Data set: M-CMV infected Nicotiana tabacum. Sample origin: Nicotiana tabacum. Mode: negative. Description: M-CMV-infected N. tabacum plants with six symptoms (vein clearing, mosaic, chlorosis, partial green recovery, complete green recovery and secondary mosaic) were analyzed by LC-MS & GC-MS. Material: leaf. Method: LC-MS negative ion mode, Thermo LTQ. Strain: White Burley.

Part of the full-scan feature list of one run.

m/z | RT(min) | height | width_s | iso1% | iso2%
393.9 | 6.26 | 6.7e2 | 3 | - | -
551.6 | 6.26 | 5.5e2 | 6 | - | -
243.0 | 6.27 | 3.0e3 | 7 | - | -
147.1 | 6.27 | 2.9e3 | 50 | - | -
235.1 | 6.27 | 9.8e2 | 3 | - | -
905.2 | 6.27 | 7.4e2 | 3 | - | -
188.1 | 6.27 | 7.3e2 | 14 | - | -
209.1 | 6.27 | 5.9e2 | 24 | - | -
111.0 | 6.28 | 1.2e3 | 4 | - | -
303.3 | 6.28 | 6.5e2 | 3 | - | -
428.9 | 6.28 | 6.4e2 | 3 | - | -
484.7 | 6.28 | 1.1e3 | 6 | - | -
884.7 | 6.28 | 1.0e3 | 3 | - | -
498.6 | 6.28 | 8.9e2 | 4 | - | -
441.1 | 6.28 | 8.5e2 | 4 | - | -
362.8 | 6.28 | 7.0e2 | 4 | - | -
254.6 | 6.29 | 4.4e3 | 10 | - | -
228.9 | 6.29 | 3.7e3 | 9 | - | -
178.3 | 6.29 | 1.0e3 | 5 | - | -
384.7 | 6.29 | 9.5e2 | 5 | - | -
402.0 | 6.29 | 6.8e2 | 3 | - | -
546.7 | 6.29 | 6.8e2 | 2 | - | -
336.4 | 6.29 | 5.5e2 | 7 | - | -
387.0 | 6.29 | 4.7e2 | 3 | - | -
376.6 | 6.30 | 7.8e2 | 3 | - | -
613.1 | 6.30 | 6.0e2 | 4 | - | -
507.0 | 6.31 | 1.1e3 | 5 | - | -
378.7 | 6.31 | 7.9e2 | 7 | - | -
417.8 | 6.31 | 6.8e2 | 3 | - | -
522.7 | 6.31 | 6.4e2 | 3 | - | -
389.9 | 6.31 | 6.1e2 | 6 | - | -
203.0 | 6.31 | 6.0e2 | 14 | - | -
390.8 | 6.31 | 5.9e2 | 11 | - | -
328.3 | 6.32 | 3.5e3 | 5 | - | -
356.7 | 6.32 | 3.2e3 | 8 | - | -
272.8 | 6.32 | 1.3e3 | 11 | - | -
286.8 | 6.32 | 1.3e3 | 8 | - | -
416.9 | 6.32 | 9.2e2 | 4 | - | -
348.1 | 6.32 | 7.9e2 | 5 | - | -
378.1 | 6.32 | 6.3e2 | 4 | - | -
316.4 | 6.32 | 5.4e2 | 9 | - | -
402.9 | 6.32 | 5.4e2 | 3 | - | -
431.1 | 6.32 | 5.3e2 | 10 | - | -
440.8 | 6.33 | 1.2e3 | 8 | 23 | -
524.7 | 6.33 | 4.8e2 | 3 | - | -
374.9 | 6.33 | 9.5e2 | 4 | - | -
314.7 | 6.33 | 7.6e2 | 4 | - | -
408.8 | 6.33 | 5.3e2 | 9 | - | -
230.0 | 6.33 | 5.0e2 | 19 | - | -
368.3 | 6.33 | 4.9e2 | 6 | - | -
401.8 | 6.34 | 6.3e2 | 6 | - | -
359.0 | 6.34 | 5.7e2 | 5 | - | -
250.8 | 6.35 | 2.6e3 | 9 | - | -
264.3 | 6.35 | 1.4e3 | 5 | - | -
334.1 | 6.35 | 7.8e2 | 6 | - | -
309.1 | 6.35 | 5.3e2 | 10 | - | -
305.1 | 6.35 | 5.0e2 | 9 | - | -
394.9 | 6.36 | 7.1e2 | 6 | - | -
366.8 | 6.36 | 5.1e2 | 9 | - | -
322.8 | 6.36 | 5.1e2 | 6 | - | -
371.9 | 6.37 | 1.4e3 | 5 | - | -
221.0 | 6.37 | 9.4e2 | 12 | - | -
327.0 | 6.37 | 6.2e2 | 6 | - | -
88.3 | 6.38 | 2.9e3 | 7 | - | -
278.4 | 6.38 | 6.0e2 | 14 | - | -
272.1 | 6.38 | 5.9e2 | 3 | - | -
244.1 | 6.38 | 5.9e2 | 13 | - | -
231.0 | 6.38 | 5.3e2 | 19 | - | -
228.3 | 6.38 | 6.9e2 | 3 | - | -
350.7 | 6.38 | 5.9e2 | 15 | - | -
261.1 | 6.38 | 5.1e2 | 11 | - | -
198.1 | 6.39 | 1.5e3 | 22 | - | -
114.1 | 6.39 | 1.4e3 | 27 | - | -
252.3 | 6.39 | 5.4e2 | 5 | - | -
388.6 | 6.40 | 8.0e2 | 3 | - | -
386.8 | 6.40 | 7.2e2 | 6 | - | -
146.0 | 6.41 | 4.3e3 | 26 | - | -
144.1 | 6.41 | 2.6e3 | 17 | - | -
212.1 | 6.41 | 6.3e2 | 27 | - | -
176.1 | 6.41 | 5.8e2 | 11 | - | -
108.1 | 6.42 | 6.8e2 | 49 | - | -
247.0 | 6.42 | 5.4e2 | 18 | - | -
232.1 | 6.42 | 4.9e2 | 15 | - | -
164.1 | 6.43 | 4.2e3 | 28 | - | -
104.1 | 6.44 | 2.3e3 | 33 | - | -
250.2 | 6.44 | 1.7e3 | 9 | - | -
239.0 | 6.44 | 9.2e2 | 12 | - | -
204.2 | 6.44 | 6.1e2 | 5 | - | -
259.0 | 6.44 | 5.8e2 | 8 | - | -
344.1 | 6.44 | 5.0e2 | 3 | - | -
206.9 | 6.45 | 1.5e3 | 24 | - | -
96.2 | 6.46 | 3.0e3 | 22 | - | -
300.7 | 6.46 | 6.8e2 | 5 | - | -
272.3 | 6.46 | 5.2e2 | 2 | - | -
236.2 | 6.47 | 8.2e2 | 4 | - | -
228.3 | 6.48 | 9.1e2 | 6 | - | -
162.0 | 6.50 | 1.4e3 | 32 | - | -
208.0 | 6.50 | 5.6e2 | 23 | - | -
82.2 | 6.51 | 7.3e2 | 8 | - | -
314.9 | 6.51 | 6.5e2 | 20 | - | -
258.7 | 6.51 | 6.5e2 | 14 | - | -
206.3 | 6.53 | 6.2e2 | 12 | - | -
222.1 | 6.55 | 6.1e2 | 3 | - | -
316.8 | 6.55 | 5.5e2 | 16 | - | -
210.1 | 6.55 | 5.1e2 | 24 | - | -
236.7 | 6.56 | 1.4e3 | 28 | - | -
86.3 | 6.57 | 2.8e3 | 7 | - | -
90.2 | 6.61 | 2.2e3 | 20 | - | -
88.5 | 6.62 | 3.8e3 | 3 | - | -
192.8 | 6.62 | 2.0e3 | 15 | - | -
82.2 | 6.62 | 5.3e2 | 2 | - | -
192.3 | 6.68 | 1.1e3 | 5 | - | -
279.1 | 6.70 | 5.9e2 | 9 | - | -
317.3 | 6.71 | 5.5e2 | 8 | - | -
82.2 | 6.71 | 5.3e2 | 5 | - | -
178.2 | 6.75 | 1.2e3 | 12 | - | -
178.3 | 6.97 | 1.3e3 | 13 | - | -
111.1 | 7.01 | 1.1e3 | 13 | - | -
278.9 | 7.07 | 6.2e2 | 7 | - | -
222.1 | 7.08 | 6.4e2 | 8 | - | -
